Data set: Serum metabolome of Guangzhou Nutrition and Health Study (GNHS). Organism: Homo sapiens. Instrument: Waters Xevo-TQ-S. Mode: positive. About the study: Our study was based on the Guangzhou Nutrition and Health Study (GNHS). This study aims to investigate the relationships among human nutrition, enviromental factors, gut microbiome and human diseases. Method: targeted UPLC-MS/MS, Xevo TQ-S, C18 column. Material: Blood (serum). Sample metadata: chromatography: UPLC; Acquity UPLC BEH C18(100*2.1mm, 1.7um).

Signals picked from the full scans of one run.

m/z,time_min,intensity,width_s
395.200,6.13,1.1e6,3
403.100,6.23,4.0e3,1
415.100,6.29,9.6e3,2
403.100,6.32,5.4e5,3
297.100,6.33,4.9e3,2
395.200,6.36,1.3e4,2
403.100,6.82,8.3e4,2
415.100,6.87,5.4e2,1
